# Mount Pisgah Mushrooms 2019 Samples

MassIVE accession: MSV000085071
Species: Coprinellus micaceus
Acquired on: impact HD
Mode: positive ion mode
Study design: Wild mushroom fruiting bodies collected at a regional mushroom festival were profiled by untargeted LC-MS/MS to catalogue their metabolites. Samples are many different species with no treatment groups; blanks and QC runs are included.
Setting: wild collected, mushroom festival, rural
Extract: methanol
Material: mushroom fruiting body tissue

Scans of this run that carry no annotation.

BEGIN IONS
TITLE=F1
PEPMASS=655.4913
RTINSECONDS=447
341.199 100
373.226 52
655.492 52
342.201 23
319.214 20
374.229 13
653.476 12
652.519 10
594.505 9
602.510 7
END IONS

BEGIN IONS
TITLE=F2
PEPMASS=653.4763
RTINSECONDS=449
341.198 100
373.226 34
594.506 27
342.202 22
374.232 10
651.516 8
595.511 8
351.245 7
319.215 6
582.482 4
END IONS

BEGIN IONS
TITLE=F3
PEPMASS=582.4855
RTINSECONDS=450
582.485 100
579.552 12
282.268 5
562.515 3
301.202 3
318.289 3
279.215 2
95.056 2
237.096 2
264.254 2
END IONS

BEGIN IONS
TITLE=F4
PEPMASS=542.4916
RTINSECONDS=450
262.238 100
263.242 24
540.531 24
280.249 17
311.281 10
256.249 10
300.279 9
250.238 8
284.282 6
283.250 6
END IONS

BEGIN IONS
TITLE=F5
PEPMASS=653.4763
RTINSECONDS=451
341.198 100
373.226 61
342.203 22
594.506 21
651.519 20
319.214 19
337.262 16
374.229 15
320.217 10
375.239 8
END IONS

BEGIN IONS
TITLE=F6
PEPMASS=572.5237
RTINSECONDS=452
282.267 100
317.199 65
554.517 48
300.277 44
264.255 39
555.514 30
536.497 19
265.240 15
301.280 14
570.481 11
END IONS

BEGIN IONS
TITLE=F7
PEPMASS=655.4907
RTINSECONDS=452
655.491 100
341.199 55
373.225 40
319.212 12
342.203 9
652.526 8
374.228 7
375.241 4
311.189 4
351.246 3
END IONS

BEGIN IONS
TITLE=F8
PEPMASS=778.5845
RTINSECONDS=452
778.584 100
184.053 48
283.249 2
185.059 2
END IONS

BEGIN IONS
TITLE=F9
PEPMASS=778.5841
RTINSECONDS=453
778.584 100
184.054 24
185.056 1
283.250 1
END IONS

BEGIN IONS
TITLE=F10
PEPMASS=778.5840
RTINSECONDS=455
778.584 100
184.053 44
283.249 2
185.056 2
END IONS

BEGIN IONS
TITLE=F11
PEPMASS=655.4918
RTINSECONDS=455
655.492 100
375.242 10
319.212 9
311.191 4
376.246 3
337.265 2
320.219 2
652.521 1
653.477 1
341.199 1
END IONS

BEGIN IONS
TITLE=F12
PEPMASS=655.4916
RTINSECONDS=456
655.492 100
375.242 21
319.214 17
337.262 5
376.246 5
320.218 4
341.198 2
280.252 2
329.199 2
338.266 2
END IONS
